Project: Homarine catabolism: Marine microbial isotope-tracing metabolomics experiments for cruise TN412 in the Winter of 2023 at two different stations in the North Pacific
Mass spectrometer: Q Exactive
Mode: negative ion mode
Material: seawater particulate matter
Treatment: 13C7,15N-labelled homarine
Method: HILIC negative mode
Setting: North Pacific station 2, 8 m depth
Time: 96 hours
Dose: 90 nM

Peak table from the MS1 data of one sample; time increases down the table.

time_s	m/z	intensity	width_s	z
1469	132.019	1.6e5	40	-
1470	304.404	3.1e5	22	-
1470	157.122	1.9e5	9	-
1470	500.815	1.5e5	16	-
1470	102.055	1.2e5	19	-
1471	523.820	4.0e5	11	-
1471	470.838	3.6e5	10	-
1471	473.861	2.9e5	29	-
1471	101.023	2.7e5	72	-
1471	101.060	2.3e5	61	-
1471	313.918	1.9e5	11	-
1471	165.041	1.7e5	17	-
1471	144.056	1.5e5	28	-
1472	621.793	4.7e5	15	-
1472	549.319	3.3e5	15	2
1472	434.844	2.9e5	22	-
1472	205.073	2.1e5	52	-
1472	71.013	2.1e5	10	-
1472	207.953	1.7e5	15	-
1473	283.906	5.5e5	11	-
1473	177.946	3.3e5	14	-
1473	390.372	3.1e5	21	-
1473	715.755	2.3e5	8	-
1473	576.803	2.0e5	6	-
1474	727.781	4.6e5	6	-
1474	516.332	4.4e5	5	2
1474	845.726	2.6e5	7	-
1474	801.427	2.4e5	11	-
1474	761.751	2.2e5	6	-
1474	147.030	1.5e5	43	-
1475	811.763	3.0e5	9	-
1475	108.056	1.6e5	10	-
1476	193.073	2.5e5	45	-
1476	124.971	2.1e5	22	-
1476	602.803	1.7e5	9	-
1476	123.742	1.4e5	15	-
1477	527.331	5.0e5	9	-
1477	463.351	3.3e5	34	-
1477	682.768	2.3e5	12	-
1477	135.055	2.0e5	5	-
1478	111.055	5.0e5	78	-
1478	792.743	4.3e5	26	-
1478	739.429	3.9e5	12	-
1478	697.440	2.9e5	5	-
1478	102.019	2.8e5	25	-
1479	602.305	4.8e5	14	-
1479	149.046	4.8e5	72	-
1479	72.008	4.6e5	65	-
1479	727.760	4.4e5	9	-
1479	76.003	4.2e5	64	-
1479	609.788	2.6e5	19	-
1479	648.453	2.6e5	9	-
1479	789.739	2.5e5	10	-
1479	87.019	2.0e5	24	-
1479	866.715	4.8e5	17	-
1479	710.118	4.2e5	20	-
1479	652.817	4.0e5	29	-
1479	752.764	2.7e5	10	-
1480	676.111	4.6e5	11	-
1480	145.978	4.1e5	22	-
1481	115.075	3.5e5	21	-
1481	85.040	3.2e5	6	-
1481	111.974	2.1e5	13	-
1481	123.788	2.1e5	33	-
1481	143.107	2.1e5	8	-
1482	838.391	5.2e5	15	-
1482	738.111	4.6e5	21	-
1482	897.706	4.6e5	22	-
1482	788.090	4.5e5	7	-
1482	833.742	4.0e5	21	-
1482	790.074	3.9e5	13	-
1482	822.753	3.9e5	16	-
1482	523.820	3.8e5	21	-
1482	402.884	3.8e5	24	-
1482	87.044	3.5e5	32	-
1482	711.767	3.2e5	9	-
1482	515.851	2.8e5	12	-
1482	73.028	2.3e5	98	-
1482	736.799	1.8e5	11	-
1483	431.868	5.1e5	26	-
1483	705.798	5.0e5	18	-
1483	732.762	3.8e5	23	-
1483	694.807	3.8e5	28	-
1483	730.786	2.4e5	6	-
1485	704.106	5.5e5	16	-
1485	508.837	4.9e5	32	-
1485	84.990	4.7e5	32	-
1485	640.789	3.3e5	17	-
1485	795.411	3.2e5	15	-
1485	135.030	2.9e5	26	-
1485	803.403	2.8e5	11	-
1485	378.874	2.3e5	30	-
1486	717.447	5.4e5	13	-
1486	855.725	5.4e5	24	-
1486	873.378	5.2e5	24	-
1486	724.771	4.6e5	21	-
1486	697.107	4.2e5	24	-
1486	711.433	4.0e5	19	-
1486	689.449	3.8e5	14	-
1486	800.770	3.7e5	19	-
